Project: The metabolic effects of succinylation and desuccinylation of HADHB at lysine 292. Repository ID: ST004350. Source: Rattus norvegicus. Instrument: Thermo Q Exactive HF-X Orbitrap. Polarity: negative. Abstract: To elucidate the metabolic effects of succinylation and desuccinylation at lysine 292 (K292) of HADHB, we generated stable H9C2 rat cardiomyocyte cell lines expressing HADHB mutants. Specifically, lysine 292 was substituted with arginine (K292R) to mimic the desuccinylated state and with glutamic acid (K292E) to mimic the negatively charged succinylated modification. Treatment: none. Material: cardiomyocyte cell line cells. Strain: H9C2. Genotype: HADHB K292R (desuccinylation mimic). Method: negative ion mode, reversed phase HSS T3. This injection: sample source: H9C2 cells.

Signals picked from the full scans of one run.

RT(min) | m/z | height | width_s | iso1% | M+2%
5.30 | 149.060 | 7.8e7 | 4 | 10 | -
5.32 | 89.023 | 4.1e7 | 14 | - | -
5.35 | 163.075 | 1.0e8 | 5 | 11 | -
5.35 | 290.139 | 8.8e6 | 4 | 16 | -
5.35 | 526.223 | 6.0e6 | 4 | 29 | 10
5.37 | 259.097 | 1.5e7 | 5 | 16 | -
5.37 | 244.136 | 9.3e6 | 8 | 20 | -
5.40 | 265.144 | 7.9e6 | 8 | 16 | -
5.41 | 556.215 | 6.8e6 | 4 | 30 | 14
5.45 | 229.143 | 1.3e7 | 4 | 13 | -
5.47 | 411.306 | 5.4e7 | 4 | 35 | 7
5.47 | 197.020 | 6.7e6 | 5 | - | -
5.49 | 78.958 | 8.1e6 | 6 | - | -
5.51 | 249.113 | 6.2e6 | 4 | 17 | -
5.52 | 129.091 | 2.9e7 | 4 | 8 | -
5.52 | 199.097 | 8.7e6 | 4 | 11 | -
5.55 | 261.112 | 8.1e7 | 4 | 17 | 1
5.55 | 217.122 | 7.7e6 | 4 | 15 | -
5.56 | 89.023 | 3.7e7 | 10 | - | -
5.56 | 78.958 | 8.5e6 | 8 | - | -
5.57 | 241.144 | 2.9e7 | 4 | 13 | -
5.57 | 221.081 | 1.4e7 | 7 | 14 | -
5.57 | 197.154 | 1.1e7 | 4 | 14 | -
5.59 | 183.102 | 5.4e7 | 4 | 11 | -
5.59 | 139.111 | 1.7e7 | 4 | 10 | -
5.59 | 297.047 | 1.2e7 | 4 | 26 | 14
5.61 | 213.149 | 8.3e6 | 4 | 15 | -
5.64 | 237.113 | 1.0e7 | 4 | 15 | -
5.65 | 215.129 | 1.7e7 | 4 | 13 | -
5.69 | 217.122 | 6.7e6 | 4 | 16 | -
5.70 | 199.133 | 1.1e7 | 8 | 12 | -
5.71 | 297.047 | 3.8e7 | 4 | 25 | 16
5.71 | 223.028 | 2.0e7 | 4 | 18 | 9
5.71 | 315.057 | 8.4e6 | 4 | 23 | 15
5.71 | 351.034 | 6.0e6 | 4 | 29 | 49
5.74 | 89.023 | 3.8e7 | 22 | - | -
5.74 | 251.128 | 1.9e7 | 6 | 13 | -
5.74 | 78.958 | 8.0e6 | 13 | - | -
5.77 | 197.118 | 1.9e7 | 4 | 12 | -
5.81 | 243.160 | 1.6e7 | 4 | 13 | -
5.84 | 197.020 | 2.0e7 | 5 | 8 | -
5.85 | 241.144 | 8.9e6 | 5 | 13 | -
5.88 | 143.107 | 3.9e7 | 4 | - | -
5.88 | 270.207 | 1.1e7 | 4 | 13 | -
5.89 | 239.059 | 1.6e9 | 4 | 18 | 11
5.89 | 223.028 | 9.2e8 | 4 | 16 | 9
5.89 | 275.036 | 2.3e7 | 4 | - | -
5.89 | 299.080 | 1.3e7 | 4 | 18 | -
5.89 | 241.040 | 1.2e7 | 4 | - | -
5.89 | 226.024 | 1.1e7 | 4 | - | -
5.89 | 91.021 | 9.3e6 | 4 | - | -
5.89 | 277.033 | 8.7e6 | 4 | 14 | -
5.89 | 313.079 | 6.2e6 | 3 | - | -
5.90 | 285.207 | 1.0e7 | 10 | 22 | -
5.91 | 163.075 | 2.6e7 | 4 | - | -
5.91 | 206.117 | 1.3e7 | 4 | - | -
5.92 | 761.579 | 1.9e7 | 20 | 53 | 28
5.92 | 790.561 | 6.2e6 | 19 | - | -
5.94 | 253.144 | 4.7e7 | 4 | 15 | -
5.94 | 209.154 | 3.5e7 | 4 | 15 | -
5.96 | 474.299 | 7.4e6 | 4 | 45 | -
5.96 | 114.933 | 6.7e6 | 85 | - | -
5.98 | 411.306 | 1.1e9 | 6 | 38 | 7
5.98 | 823.622 | 4.4e8 | 4 | 76 | 31
5.98 | 447.280 | 1.4e8 | 5 | 39 | 35
5.98 | 116.928 | 1.2e8 | 103 | - | -
5.98 | 471.325 | 6.6e7 | 6 | 42 | 11
5.98 | 509.284 | 3.1e7 | 6 | 42 | 9
5.98 | 410.300 | 1.7e7 | 5 | - | -
5.98 | 91.513 | 1.6e7 | 4 | - | -
5.98 | 117.928 | 1.5e7 | 83 | - | -
5.98 | 822.608 | 1.5e7 | 4 | - | -
5.98 | 845.595 | 1.4e7 | 4 | 85 | 30
5.98 | 91.624 | 1.1e7 | 3 | - | -
5.98 | 102.825 | 8.5e6 | 6 | - | -
6.01 | 161.059 | 7.3e6 | 5 | - | -
6.03 | 493.310 | 7.5e6 | 7 | 35 | -
6.03 | 556.422 | 6.9e6 | 4 | - | -
6.04 | 144.110 | 1.3e9 | 5 | 8 | 1
6.04 | 143.107 | 1.0e8 | 5 | - | -
6.04 | 225.149 | 1.2e7 | 5 | 16 | -
6.04 | 87.008 | 1.1e7 | 30 | - | -
6.04 | 204.132 | 7.1e6 | 4 | - | -
6.06 | 226.113 | 8.9e6 | 6 | - | -
6.09 | 213.149 | 6.5e6 | 8 | 13 | -
6.11 | 177.092 | 2.0e7 | 5 | 12 | -
6.14 | 293.175 | 3.1e7 | 5 | 18 | 2
6.14 | 257.175 | 8.8e6 | 5 | 14 | -
6.14 | 236.105 | 8.5e6 | 5 | 20 | -
6.15 | 167.106 | 1.5e7 | 5 | 12 | -
6.16 | 155.107 | 1.3e7 | 5 | 10 | -
6.19 | 221.102 | 4.1e7 | 5 | 13 | 6
6.19 | 281.125 | 1.6e7 | 5 | 14 | -
6.19 | 298.166 | 6.8e6 | 5 | - | -
6.24 | 299.026 | 9.6e6 | 5 | 24 | -
6.25 | 599.317 | 1.0e7 | 45 | - | -
6.26 | 169.122 | 7.7e6 | 9 | 16 | -
6.28 | 247.133 | 7.2e6 | 5 | 15 | -
6.29 | 395.311 | 3.5e7 | 4 | - | -
6.29 | 396.313 | 1.6e7 | 4 | 26 | -
6.29 | 455.332 | 1.2e7 | 4 | 44 | 10
6.34 | 489.213 | 1.4e7 | 6 | 25 | 5
6.34 | 251.128 | 1.3e7 | 5 | 12 | -
6.35 | 211.133 | 2.3e8 | 6 | 13 | 1
6.35 | 239.129 | 4.5e7 | 5 | 13 | -
6.35 | 167.143 | 3.2e7 | 5 | 14 | -
6.35 | 195.138 | 2.4e7 | 5 | 14 | -
6.35 | 154.063 | 1.6e7 | 4 | - | -
6.36 | 526.316 | 1.8e7 | 5 | - | -
6.38 | 160.141 | 6.1e8 | 6 | 10 | 1
6.38 | 89.023 | 3.0e7 | 7 | - | -
6.38 | 436.338 | 8.2e6 | 7 | 47 | -
6.39 | 157.122 | 3.5e8 | 5 | 10 | 1
6.39 | 473.219 | 6.2e7 | 5 | 29 | 7
6.39 | 449.173 | 7.7e6 | 5 | 23 | 25
6.40 | 293.175 | 4.1e7 | 5 | 18 | -
6.40 | 761.578 | 3.7e7 | 31 | 42 | 24
6.40 | 299.026 | 1.4e7 | 6 | - | -
6.40 | 480.310 | 1.3e7 | 38 | 30 | -
6.40 | 464.313 | 7.9e6 | 37 | 27 | -
6.40 | 265.144 | 6.2e6 | 8 | - | -
6.41 | 498.263 | 3.6e7 | 6 | 26 | -
6.41 | 522.285 | 2.1e7 | 27 | 31 | -
6.41 | 816.577 | 1.0e7 | 26 | 46 | 15
6.42 | 790.561 | 1.7e7 | 28 | 47 | -
6.42 | 722.513 | 1.2e7 | 30 | 53 | -
6.42 | 311.186 | 6.4e6 | 5 | 16 | -
6.44 | 524.298 | 2.7e7 | 26 | 25 | -
6.44 | 313.237 | 1.5e7 | 9 | 25 | -
6.44 | 748.525 | 1.4e7 | 49 | - | -
6.44 | 597.305 | 8.7e6 | 34 | 33 | -
6.45 | 249.149 | 7.8e6 | 6 | - | -
6.46 | 291.124 | 1.1e8 | 5 | 20 | 2
6.46 | 371.064 | 1.5e7 | 8 | 34 | 21
6.49 | 87.044 | 9.2e6 | 7 | - | -
6.50 | 302.233 | 2.0e7 | 5 | 17 | -
6.50 | 450.264 | 1.5e7 | 8 | 24 | -
6.50 | 293.161 | 1.0e7 | 7 | 20 | 7
6.53 | 552.328 | 2.6e7 | 7 | 31 | 7
6.53 | 478.294 | 7.4e6 | 8 | 23 | -
6.54 | 231.160 | 8.2e6 | 5 | - | -
6.56 | 749.526 | 6.6e6 | 25 | - | -
6.57 | 746.508 | 1.2e7 | 43 | 48 | -
6.59 | 395.311 | 1.5e8 | 5 | 43 | 10
6.59 | 455.332 | 5.0e7 | 5 | 46 | 11
6.59 | 791.624 | 1.7e7 | 3 | - | -
6.59 | 792.629 | 1.6e7 | 3 | 44 | -
6.59 | 394.304 | 1.0e7 | 5 | - | -
6.59 | 431.286 | 7.2e6 | 5 | 36 | 30
6.60 | 500.276 | 8.3e7 | 7 | 29 | 7
6.60 | 524.274 | 7.4e7 | 5 | 23 | -
6.60 | 277.180 | 8.9e6 | 5 | - | -
6.61 | 476.279 | 1.1e7 | 10 | 29 | -
6.62 | 134.893 | 2.4e7 | 20 | 12 | 32
6.62 | 473.319 | 9.5e6 | 5 | - | -
6.62 | 315.253 | 8.3e6 | 7 | 28 | -
6.64 | 436.337 | 9.1e8 | 6 | 46 | 11
6.64 | 873.676 | 6.5e7 | 4 | - | -
6.64 | 874.689 | 6.1e7 | 4 | 47 | 15
6.64 | 435.331 | 2.5e7 | 6 | - | -
6.64 | 472.315 | 1.7e7 | 6 | - | -
6.64 | 536.264 | 1.7e7 | 5 | - | -
6.64 | 537.266 | 1.1e7 | 4 | 35 | -
6.64 | 109.083 | 7.2e6 | 6 | - | -
6.65 | 171.138 | 9.6e7 | 5 | 13 | -
6.65 | 499.333 | 1.4e7 | 4 | 37 | -
6.65 | 93.000 | 1.2e7 | 3 | - | -
6.65 | 432.312 | 7.0e6 | 5 | 46 | -
6.65 | 474.312 | 6.5e6 | 4 | 43 | -
6.66 | 313.079 | 1.0e8 | 6 | - | -
6.66 | 91.021 | 3.0e7 | 6 | - | -
6.66 | 314.077 | 2.7e7 | 6 | - | -
6.66 | 297.047 | 1.7e7 | 6 | 25 | 15
6.66 | 315.074 | 1.5e7 | 6 | 18 | -
6.66 | 84.008 | 7.3e6 | 10 | - | -
6.69 | 548.364 | 9.3e6 | 7 | 51 | -
6.71 | 526.294 | 4.4e7 | 6 | 29 | 6
6.71 | 255.232 | 3.6e7 | 7 | 17 | -
6.71 | 461.368 | 7.3e6 | 5 | 28 | -
6.71 | 255.160 | 6.2e6 | 4 | 14 | -
6.72 | 89.023 | 2.1e7 | 13 | - | -
6.72 | 257.153 | 6.9e6 | 4 | 21 | -
6.76 | 271.228 | 5.3e7 | 7 | 19 | 2
6.76 | 106.040 | 3.8e7 | 3 | - | -
6.76 | 367.211 | 3.4e7 | 5 | 21 | 3
6.76 | 584.531 | 1.5e7 | 5 | - | -
6.76 | 585.541 | 1.2e7 | 5 | 18 | -
6.76 | 583.530 | 9.9e6 | 5 | - | -
6.77 | 388.153 | 1.8e7 | 5 | 29 | 3
6.77 | 309.153 | 7.4e6 | 5 | 20 | -
6.79 | 452.276 | 5.6e7 | 5 | 25 | 4
6.80 | 554.347 | 2.5e7 | 5 | 28 | 6
6.80 | 319.154 | 1.7e7 | 5 | 17 | -
6.80 | 502.294 | 6.8e6 | 10 | 30 | -
6.81 | 295.228 | 7.3e6 | 5 | 24 | -
6.82 | 277.179 | 5.9e7 | 4 | 18 | 3
6.84 | 221.153 | 1.0e8 | 4 | 16 | 1
6.84 | 248.166 | 7.8e6 | 4 | 19 | -
6.85 | 269.211 | 7.9e7 | 7 | 17 | -
6.85 | 485.281 | 2.9e7 | 45 | 30 | 7
6.85 | 223.027 | 1.8e7 | 10 | - | -
6.85 | 451.032 | 8.5e6 | 8 | 38 | 23
6.86 | 187.166 | 2.6e8 | 4 | 13 | 1
6.86 | 185.154 | 1.6e7 | 13 | - | -
6.86 | 186.160 | 7.5e6 | 5 | - | -
6.87 | 84.008 | 9.5e6 | 6 | 6 | -
6.87 | 307.190 | 8.4e6 | 5 | 16 | -
6.89 | 233.153 | 1.3e8 | 4 | 15 | 1
6.90 | 478.294 | 5.2e7 | 5 | 25 | -
6.90 | 293.213 | 1.3e7 | 6 | 24 | -
6.91 | 580.358 | 9.0e6 | 5 | 37 | -
6.92 | 436.285 | 7.1e7 | 4 | 24 | -
6.92 | 106.040 | 6.8e7 | 2 | 5 | -
6.92 | 373.044 | 6.3e7 | 5 | 34 | 22
6.92 | 107.035 | 6.2e6 | 3 | - | -
6.94 | 283.265 | 2.6e8 | 8 | 20 | 2
6.94 | 438.297 | 6.7e6 | 5 | 20 | -
6.95 | 295.122 | 5.7e7 | 4 | 22 | 10
6.95 | 297.242 | 2.1e7 | 7 | 21 | -
6.95 | 279.091 | 1.4e7 | 5 | - | -
6.96 | 89.023 | 1.7e7 | 4 | - | -
6.96 | 83.024 | 9.3e6 | 3 | - | -
7.01 | 311.294 | 2.7e7 | 5 | 22 | 3
7.01 | 433.141 | 1.7e7 | 4 | 28 | 4
7.01 | 235.169 | 9.0e6 | 4 | 17 | -
7.02 | 462.301 | 1.3e7 | 6 | 28 | 12
7.02 | 283.137 | 8.0e6 | 4 | 17 | -
7.04 | 165.040 | 1.3e8 | 4 | - | -
7.04 | 149.009 | 2.0e7 | 4 | - | -
7.04 | 295.228 | 1.2e7 | 7 | 18 | -
7.04 | 166.039 | 1.1e7 | 4 | 9 | -
7.04 | 167.037 | 8.2e6 | 4 | - | -
7.04 | 225.062 | 6.0e6 | 4 | - | -
7.05 | 199.169 | 1.2e8 | 4 | 13 | 1
7.05 | 265.146 | 6.2e7 | 10 | 14 | 5
7.05 | 473.281 | 1.9e7 | 25 | 32 | 6
7.05 | 84.008 | 1.2e7 | 9 | - | -
7.06 | 134.893 | 1.2e8 | 12 | 11 | 34
7.06 | 158.938 | 6.5e7 | 20 | - | -
7.06 | 297.152 | 3.4e7 | 10 | 17 | 4
7.06 | 146.996 | 1.3e7 | 13 | - | -
7.06 | 159.938 | 7.4e6 | 16 | 9 | -
7.06 | 253.126 | 6.4e6 | 4 | 15 | -
7.06 | 132.899 | 6.2e6 | 11 | - | -
7.07 | 213.186 | 6.5e6 | 8 | - | -
7.08 | 249.149 | 2.2e7 | 5 | - | -
7.10 | 250.144 | 1.3e8 | 5 | 14 | 2
7.11 | 277.164 | 1.6e8 | 4 | 22 | 7
7.11 | 337.186 | 5.7e7 | 4 | 24 | 8
7.11 | 313.142 | 1.3e7 | 4 | 21 | 42
7.11 | 301.165 | 8.4e6 | 4 | 21 | -
7.12 | 299.258 | 2.6e7 | 6 | 21 | 3
7.15 | 106.040 | 1.5e8 | 2 | 5 | -
7.15 | 107.035 | 1.6e7 | 2 | - | -
7.15 | 83.024 | 1.6e7 | 2 | - | -
7.15 | 145.050 | 1.4e7 | 2 | - | -
7.15 | 131.035 | 6.4e6 | 2 | - | -
7.17 | 311.167 | 9.0e7 | 9 | 21 | 4
7.17 | 379.314 | 4.4e7 | 5 | - | -
7.17 | 380.319 | 3.0e7 | 5 | 29 | 5
7.17 | 309.173 | 2.8e7 | 7 | 18 | -
7.17 | 439.337 | 9.7e6 | 5 | - | -
7.17 | 440.343 | 6.9e6 | 5 | 34 | 8
7.19 | 89.023 | 7.2e6 | 3 | - | -
7.19 | 299.202 | 6.6e6 | 4 | 24 | -
7.20 | 106.040 | 4.9e7 | 3 | - | -
7.20 | 83.024 | 6.1e6 | 3 | - | -
7.22 | 297.242 | 4.3e7 | 8 | 19 | -
7.22 | 519.250 | 1.1e7 | 4 | 32 | 35
7.22 | 543.294 | 6.5e6 | 5 | 36 | 9
7.23 | 215.198 | 7.4e7 | 4 | 14 | 1
7.25 | 89.023 | 7.0e6 | 4 | - | -
7.25 | 431.150 | 6.2e6 | 17 | 31 | 15
7.26 | 106.040 | 3.4e7 | 5 | - | -
7.26 | 353.201 | 1.2e7 | 8 | 20 | 5
7.27 | 271.228 | 7.5e6 | 5 | 18 | -
7.29 | 250.144 | 1.9e7 | 5 | 14 | -
7.29 | 199.169 | 1.2e7 | 5 | 15 | -
7.30 | 293.178 | 3.4e7 | 7 | 17 | 3
7.31 | 572.480 | 1.1e7 | 9 | 39 | 37
7.31 | 370.279 | 1.1e7 | 29 | - | -
7.31 | 89.023 | 8.7e6 | 4 | 5 | -
7.32 | 325.183 | 7.5e7 | 12 | 19 | 4
7.32 | 447.063 | 9.5e6 | 8 | 40 | 30
7.34 | 225.007 | 7.2e6 | 8 | - | -
7.36 | 301.217 | 6.1e6 | 9 | - | -
7.37 | 106.040 | 1.1e8 | 3 | 6 | -
7.37 | 239.059 | 5.2e7 | 3 | 17 | 11
7.37 | 223.027 | 3.4e7 | 5 | 16 | 10
7.37 | 165.040 | 1.2e7 | 5 | - | -
7.37 | 145.051 | 8.0e6 | 3 | - | -
7.37 | 83.024 | 6.9e6 | 5 | - | -
7.41 | 271.228 | 1.9e7 | 5 | 17 | 2
7.41 | 327.232 | 8.6e6 | 4 | - | -
7.41 | 84.008 | 6.7e6 | 3 | - | -
7.42 | 229.214 | 2.6e8 | 5 | 15 | 1
7.42 | 227.201 | 6.1e7 | 5 | 21 | -
7.42 | 265.146 | 3.0e7 | 5 | - | -
7.42 | 337.205 | 1.0e7 | 5 | 15 | -
7.49 | 339.198 | 4.3e7 | 12 | 22 | 4
7.50 | 303.232 | 1.4e7 | 4 | 21 | -
7.51 | 299.026 | 8.3e6 | 15 | 24 | -
7.54 | 253.217 | 3.4e7 | 7 | 17 | -
7.54 | 389.289 | 2.3e7 | 4 | 22 | -
7.54 | 365.245 | 1.5e7 | 4 | 21 | 32
7.55 | 301.218 | 1.9e7 | 4 | 22 | -
7.56 | 429.049 | 6.0e6 | 9 | 18 | 61
7.57 | 407.248 | 9.9e6 | 5 | 34 | 14
7.59 | 279.232 | 7.4e7 | 3 | 18 | 1
7.60 | 106.040 | 2.0e8 | 3 | 6 | -
7.60 | 131.035 | 1.2e7 | 3 | 7 | -
7.60 | 130.040 | 8.0e6 | 3 | - | -
7.60 | 133.051 | 6.6e6 | 3 | - | -
7.64 | 241.216 | 5.3e7 | 6 | 15 | 2
7.64 | 365.245 | 4.8e7 | 5 | 21 | 32
7.64 | 389.289 | 2.8e7 | 8 | 23 | 4
7.64 | 722.514 | 1.2e7 | 5 | - | -
7.65 | 107.035 | 1.9e7 | 6 | - | -
7.65 | 145.051 | 1.7e7 | 3 | 9 | -
7.66 | 311.258 | 6.5e6 | 4 | 20 | -
7.70 | 299.026 | 7.5e6 | 8 | 23 | -
7.71 | 106.040 | 1.8e8 | 3 | 6 | -
7.71 | 83.024 | 9.9e6 | 4 | 4 | -
7.71 | 131.035 | 9.8e6 | 3 | - | -
7.71 | 130.040 | 6.3e6 | 3 | - | -
7.71 | 90.009 | 6.3e6 | 3 | - | -
7.73 | 267.233 | 9.1e6 | 8 | - | -
7.73 | 325.273 | 6.0e6 | 5 | 23 | -
7.74 | 328.231 | 9.1e6 | 20 | 18 | 3
7.74 | 89.023 | 8.2e6 | 8 | - | -
7.78 | 351.185 | 5.1e7 | 5 | 28 | 12
7.79 | 313.079 | 1.8e7 | 5 | - | -
7.80 | 106.040 | 9.9e7 | 3 | 6 | -
7.80 | 239.059 | 4.7e7 | 5 | 19 | 10
7.80 | 223.027 | 3.1e7 | 5 | 17 | 10
7.80 | 165.040 | 2.5e7 | 6 | - | -
7.80 | 145.050 | 6.4e6 | 3 | - | -
7.84 | 89.023 | 9.2e6 | 7 | - | -
7.87 | 311.294 | 1.6e7 | 5 | 22 | 3
7.90 | 365.244 | 2.3e7 | 5 | 20 | 29
7.92 | 585.510 | 2.0e7 | 4 | 35 | 8
7.92 | 299.258 | 1.5e7 | 5 | 21 | -
7.92 | 390.268 | 7.6e6 | 10 | 27 | -
7.93 | 255.232 | 8.3e8 | 5 | 17 | 2
7.93 | 511.474 | 2.7e7 | 5 | 40 | 9
7.94 | 489.278 | 6.7e6 | 11 | 33 | 6
7.98 | 106.040 | 7.1e7 | 4 | 6 | -
8.00 | 281.249 | 2.9e8 | 5 | 20 | 2
8.03 | 89.023 | 7.0e6 | 7 | - | -
8.08 | 239.059 | 1.8e7 | 14 | 17 | 11
8.08 | 165.040 | 1.6e7 | 11 | - | -
8.08 | 223.028 | 1.5e7 | 14 | - | -
8.09 | 393.277 | 1.7e7 | 5 | 22 | 33
8.09 | 417.322 | 1.6e7 | 5 | 23 | 4
8.09 | 613.544 | 6.9e6 | 5 | 34 | 12
8.19 | 511.472 | 9.5e6 | 6 | 34 | 8
8.21 | 342.246 | 2.2e7 | 12 | 21 | -
8.23 | 323.258 | 6.3e6 | 5 | 23 | -
8.25 | 106.040 | 6.6e7 | 4 | 6 | -
8.27 | 269.249 | 3.3e7 | 5 | 20 | 2
8.27 | 393.277 | 2.9e7 | 6 | 23 | 30
8.27 | 417.321 | 1.5e7 | 5 | 27 | 4
8.31 | 748.526 | 2.1e7 | 20 | 45 | -
8.31 | 722.513 | 1.8e7 | 20 | 47 | -
8.31 | 746.508 | 1.2e7 | 21 | 49 | -
8.35 | 131.035 | 8.7e6 | 3 | 6 | -
8.48 | 313.079 | 2.0e7 | 5 | - | -
8.48 | 165.040 | 1.7e7 | 5 | - | -
8.48 | 239.059 | 1.4e7 | 9 | 15 | 8
8.48 | 223.027 | 9.0e6 | 18 | 15 | -
8.48 | 91.021 | 6.7e6 | 5 | - | -
8.48 | 489.277 | 6.5e6 | 21 | - | -
8.55 | 269.249 | 3.9e7 | 5 | 18 | 2
8.55 | 417.321 | 1.7e7 | 5 | 26 | 4
8.55 | 295.263 | 7.1e6 | 5 | - | -
8.56 | 89.023 | 6.6e6 | 11 | 4 | -
8.60 | 83.024 | 8.8e6 | 5 | - | -
8.62 | 106.040 | 1.6e8 | 4 | 6 | -
8.62 | 145.050 | 1.1e7 | 4 | 7 | -
8.62 | 131.035 | 1.0e7 | 3 | 6 | -
8.62 | 130.040 | 6.8e6 | 3 | - | -
8.68 | 283.264 | 5.5e8 | 5 | 20 | 2
8.68 | 567.534 | 2.2e7 | 5 | 41 | 9
8.68 | 319.240 | 7.0e6 | 5 | 21 | 28
8.69 | 134.893 | 8.2e6 | 16 | 14 | 34
8.71 | 107.035 | 2.8e7 | 4 | 4 | 10
8.71 | 145.051 | 2.0e7 | 4 | - | -
8.71 | 131.035 | 1.7e7 | 3 | - | -
8.71 | 83.024 | 1.3e7 | 4 | - | -
8.71 | 133.051 | 8.0e6 | 3 | - | -
8.71 | 157.051 | 7.2e6 | 3 | - | -
8.71 | 172.062 | 6.8e6 | 3 | - | -
8.71 | 118.040 | 6.1e6 | 3 | - | -
8.71 | 92.024 | 6.1e6 | 4 | - | -
8.72 | 106.040 | 1.9e8 | 4 | 6 | 1
8.72 | 130.040 | 8.7e6 | 3 | - | -
8.74 | 141.016 | 5.5e8 | 2 | - | -
8.74 | 365.266 | 6.5e7 | 3 | - | -
8.74 | 885.550 | 3.9e7 | 4 | - | -
8.74 | 748.525 | 3.2e7 | 5 | 50 | -
